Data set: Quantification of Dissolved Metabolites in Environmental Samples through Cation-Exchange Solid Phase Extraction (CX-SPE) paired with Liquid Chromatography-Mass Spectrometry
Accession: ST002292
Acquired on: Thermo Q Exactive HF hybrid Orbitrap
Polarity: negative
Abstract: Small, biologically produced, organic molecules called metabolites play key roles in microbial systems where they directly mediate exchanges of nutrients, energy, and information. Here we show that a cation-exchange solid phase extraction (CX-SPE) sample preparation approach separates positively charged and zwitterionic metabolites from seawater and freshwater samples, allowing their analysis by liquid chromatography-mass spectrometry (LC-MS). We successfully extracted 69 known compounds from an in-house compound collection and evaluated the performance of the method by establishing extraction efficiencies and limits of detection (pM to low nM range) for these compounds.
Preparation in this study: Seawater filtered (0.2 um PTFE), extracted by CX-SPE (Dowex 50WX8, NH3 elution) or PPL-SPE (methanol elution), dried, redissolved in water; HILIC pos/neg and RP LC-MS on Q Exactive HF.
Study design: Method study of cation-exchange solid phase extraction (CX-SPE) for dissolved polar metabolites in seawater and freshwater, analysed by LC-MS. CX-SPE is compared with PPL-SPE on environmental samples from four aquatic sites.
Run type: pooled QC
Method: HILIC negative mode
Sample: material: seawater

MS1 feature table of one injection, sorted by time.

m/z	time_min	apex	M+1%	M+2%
173.957	4.52	1.0e5	-	-
155.943	4.54	9.6e4	-	-
79.956	4.57	2.4e5	-	-
96.959	4.57	1.5e5	-	-
61.997	4.58	2.5e5	-	-
139.998	4.58	8.8e4	-	-
156.996	4.60	4.2e4	-	-
110.991	4.60	4.0e4	-	-
61.002	4.62	2.0e5	-	-
123.067	4.62	1.4e5	-	-
149.071	4.62	3.8e4	-	-
107.024	4.68	3.6e5	-	-
138.067	4.68	3.4e5	-	-
96.056	4.68	3.3e5	-	-
162.078	4.68	3.3e5	-	-
149.046	4.68	2.9e5	-	-
108.019	4.68	2.9e5	-	-
134.072	4.68	2.8e5	-	-
121.040	4.68	2.6e5	-	-
97.040	4.68	2.5e5	-	-
104.024	4.68	2.3e5	-	-
67.029	4.68	2.2e5	-	-
160.062	4.68	1.9e5	-	-
158.047	4.68	1.8e5	-	-
148.062	4.68	1.7e5	-	-
94.040	4.68	1.5e5	-	-
79.029	4.68	1.4e5	-	-
84.019	4.68	1.3e5	-	-
69.008	4.68	1.2e5	-	-
98.035	4.68	1.2e5	-	-
120.019	4.68	1.1e5	-	-
155.036	4.68	1.1e5	-	-
149.083	4.68	1.1e5	-	-
113.035	4.68	1.0e5	-	-
117.019	4.68	1.0e5	-	-
152.046	4.68	1.0e5	-	-
93.045	4.68	9.8e4	-	-
137.046	4.68	9.2e4	-	-
230.105	4.68	8.9e4	-	-
191.057	4.68	8.7e4	-	-
119.034	4.68	8.7e4	-	-
84.044	4.68	8.7e4	-	-
146.055	4.68	8.2e4	-	-
241.085	4.68	8.0e4	-	-
140.046	4.68	7.5e4	-	-
94.004	4.68	7.2e4	-	-
137.071	4.68	6.8e4	-	-
172.070	4.68	6.8e4	-	-
257.116	4.68	6.6e4	-	-
93.017	4.68	6.5e4	-	-
132.020	4.68	6.3e4	-	-
138.030	4.68	6.3e4	-	-
215.105	4.68	6.2e4	-	-
147.056	4.68	6.0e4	-	-
125.071	4.68	5.9e4	-	-
112.039	4.68	5.5e4	-	-
96.044	4.68	5.4e4	-	-
254.105	4.68	5.4e4	-	-
240.101	4.68	4.9e4	-	-
239.093	4.68	4.6e4	-	-
152.083	4.68	4.3e4	-	-
269.250	4.68	4.2e4	-	-
126.066	4.68	3.9e4	-	-
135.031	4.69	2.3e5	-	-
127.051	4.69	9.3e4	-	-
76.987	4.69	7.8e4	-	-
121.059	4.69	6.3e4	-	-
151.051	4.69	5.7e4	-	-
232.084	4.69	4.0e4	-	-
216.089	4.71	1.5e5	-	-
119.061	4.71	1.5e5	-	-
199.098	4.71	5.3e4	-	-
240.089	4.71	5.2e4	-	-
158.035	4.71	4.8e4	-	-
267.101	4.71	4.3e4	-	-
61.027	4.73	6.0e4	-	-
170.082	4.73	4.6e4	-	-
170.101	4.73	4.0e4	-	-
111.008	4.73	3.7e4	-	-
312.012	4.74	6.8e4	-	-
155.946	4.74	5.4e4	-	-
96.969	4.74	5.3e4	-	-
261.114	4.74	4.9e4	-	-
61.010	4.74	4.0e4	-	-
129.030	4.74	3.8e4	-	-
129.018	4.74	3.8e4	-	-
61.002	4.76	1.9e5	-	-
130.050	4.76	1.8e5	-	-
261.097	4.76	1.4e5	-	-
166.014	4.76	4.8e4	-	-
91.039	4.76	4.4e4	-	-
123.019	4.77	5.8e4	-	-
243.088	4.77	4.4e4	-	-
112.014	4.77	4.0e4	-	-
146.072	4.79	3.6e5	-	-
172.062	4.79	3.5e5	-	-
144.056	4.79	3.5e5	-	-
173.083	4.79	3.1e5	-	-
162.067	4.79	3.1e5	-	-
198.079	4.79	3.1e5	-	-
175.062	4.79	3.0e5	-	-
116.025	4.79	3.0e5	-	-
89.014	4.79	2.9e5	-	-
189.078	4.79	2.8e5	-	-
187.062	4.79	2.3e5	-	-
202.074	4.79	2.2e5	-	-
190.073	4.79	2.1e5	-	-
185.083	4.79	2.1e5	-	-
93.008	4.79	2.1e5	-	-
174.078	4.79	2.0e5	-	-
210.079	4.79	2.0e5	-	-
119.061	4.79	1.9e5	-	-
161.083	4.79	1.9e5	-	-
184.062	4.79	1.8e5	-	-
160.051	4.79	1.8e5	-	-
225.090	4.79	1.8e5	-	-
183.067	4.79	1.7e5	-	-
161.046	4.79	1.6e5	-	-
156.056	4.79	1.6e5	-	-
158.047	4.79	1.6e5	-	-
119.024	4.79	1.5e5	-	-
115.029	4.79	1.5e5	-	-
201.078	4.79	1.4e5	-	-
165.078	4.79	1.4e5	-	-
142.040	4.79	1.3e5	-	-
191.094	4.79	1.3e5	-	-
203.094	4.79	1.3e5	-	-
196.065	4.79	1.3e5	-	-
187.073	4.79	1.2e5	-	-
169.052	4.79	1.2e5	-	-
239.106	4.79	1.2e5	-	-
158.072	4.79	1.1e5	-	-
199.074	4.79	1.1e5	-	-
211.074	4.79	1.1e5	-	-
122.072	4.79	1.1e5	-	-
174.067	4.79	1.0e5	-	-
237.090	4.79	1.0e5	-	-
147.031	4.79	1.0e5	-	-
155.035	4.79	9.9e4	-	-
243.100	4.79	9.7e4	-	-
252.101	4.79	9.5e4	-	-
223.074	4.79	8.8e4	-	-
251.106	4.79	8.8e4	-	-
117.045	4.79	8.7e4	-	-
151.062	4.79	8.3e4	-	-
229.085	4.79	7.9e4	-	-
200.058	4.79	7.9e4	-	-
227.105	4.79	7.4e4	-	-
199.062	4.79	7.3e4	-	-
218.105	4.79	7.2e4	-	-
176.094	4.79	7.0e4	-	-
242.105	4.79	7.0e4	-	-
182.047	4.79	6.6e4	-	-
119.036	4.79	6.3e4	-	-
181.052	4.79	6.1e4	-	-
100.003	4.79	6.1e4	-	-
150.030	4.79	5.8e4	-	-
222.078	4.79	5.6e4	-	-
266.117	4.79	5.5e4	-	-
139.062	4.79	5.3e4	-	-
178.062	4.79	5.0e4	-	-
115.050	4.79	4.4e4	-	-
207.089	4.79	4.2e4	-	-
103.029	4.79	4.1e4	-	-
218.068	4.79	3.8e4	-	-
282.112	4.79	3.7e4	-	-
122.035	4.80	3.6e5	-	-
135.067	4.80	3.2e5	-	-
177.078	4.80	3.0e5	-	-
162.078	4.80	2.2e5	-	-
123.067	4.80	2.1e5	-	-
200.094	4.80	1.7e5	-	-
216.089	4.80	1.7e5	-	-
188.094	4.80	1.4e5	-	-
110.043	4.80	1.3e5	-	-
146.035	4.80	1.2e5	-	-
204.089	4.80	1.2e5	-	-
125.035	4.80	1.1e5	-	-
188.058	4.80	1.0e5	-	-
164.082	4.80	9.9e4	-	-
228.089	4.80	9.6e4	-	-
176.083	4.80	9.2e4	-	-
201.089	4.80	9.2e4	-	-
146.046	4.80	8.2e4	-	-
164.046	4.80	7.3e4	-	-
189.089	4.80	6.7e4	-	-
193.073	4.80	6.4e4	-	-
180.078	4.80	5.3e4	-	-
93.020	4.80	4.0e4	-	-
239.113	4.82	4.9e4	-	-
141.066	4.82	4.4e4	-	-
139.975	4.82	3.9e4	-	-
205.007	4.84	9.4e4	-	-
174.954	4.84	7.2e4	-	-
194.940	4.84	5.4e4	-	-
229.994	4.84	4.4e4	-	-
242.177	4.85	1.4e5	-	-
232.925	4.85	1.0e5	-	-
197.083	4.85	5.7e4	-	-
302.067	4.85	5.5e4	-	-
